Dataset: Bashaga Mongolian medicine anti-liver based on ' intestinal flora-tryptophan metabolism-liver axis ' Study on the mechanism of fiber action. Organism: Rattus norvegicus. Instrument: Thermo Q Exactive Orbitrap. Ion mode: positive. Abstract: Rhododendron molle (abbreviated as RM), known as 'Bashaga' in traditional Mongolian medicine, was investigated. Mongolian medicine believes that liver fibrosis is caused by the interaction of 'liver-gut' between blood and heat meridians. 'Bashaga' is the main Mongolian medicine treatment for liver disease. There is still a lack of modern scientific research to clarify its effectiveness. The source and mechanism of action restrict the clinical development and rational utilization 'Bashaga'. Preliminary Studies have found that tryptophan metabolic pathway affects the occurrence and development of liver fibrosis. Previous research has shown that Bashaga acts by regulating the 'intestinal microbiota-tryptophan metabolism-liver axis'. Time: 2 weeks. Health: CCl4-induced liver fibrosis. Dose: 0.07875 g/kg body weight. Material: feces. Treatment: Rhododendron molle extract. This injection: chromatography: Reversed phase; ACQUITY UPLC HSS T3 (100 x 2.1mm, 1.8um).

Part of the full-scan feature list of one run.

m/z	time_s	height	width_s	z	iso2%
403.2842	284	3.5e5	34	-	-
383.2410	284	2.0e5	11	-	-
280.2635	286	2.5e6	9	-	-
261.1485	286	2.3e6	9	-	-
459.3472	286	1.9e6	22	1	-
471.3105	286	1.7e6	28	1	-
411.3580	286	1.1e6	9	-	-
461.3001	286	1.1e6	9	-	-
461.3260	286	8.4e5	78	-	-
459.3105	286	8.4e5	24	1	-
151.1119	286	5.8e5	24	-	-
151.0754	286	3.8e5	11	-	-
125.0963	286	2.3e5	26	-	-
205.1224	286	1.7e5	17	-	-
131.9744	286	1.7e5	33	-	-
423.3256	288	2.2e6	13	1	-
355.2949	288	1.8e6	9	-	-
487.3419	288	1.7e6	11	1	-
595.3483	288	1.6e6	22	-	-
167.1432	288	1.6e6	7	-	-
421.3072	288	1.3e6	13	-	-
451.3204	288	1.2e6	11	1	-
373.3055	288	1.1e6	11	-	-
185.1538	288	1.0e6	7	-	-
673.2895	288	9.9e5	9	-	-
149.1326	288	9.7e5	11	-	-
319.6956	288	8.6e5	11	2	-
383.2945	288	7.2e5	11	-	-
405.3150	288	4.4e5	17	-	-
505.3527	288	3.3e5	15	-	-
261.2213	288	2.9e5	11	-	-
178.9908	288	2.4e5	50	-	-
153.9934	288	2.2e5	52	-	-
206.6222	288	2.1e5	11	-	-
169.1223	288	2.0e5	15	-	-
102.0135	288	1.9e5	41	-	-
199.0295	288	1.6e5	30	-	-
347.2581	290	2.4e6	9	-	-
255.2107	290	1.2e6	11	-	-
227.1642	290	1.0e6	9	-	-
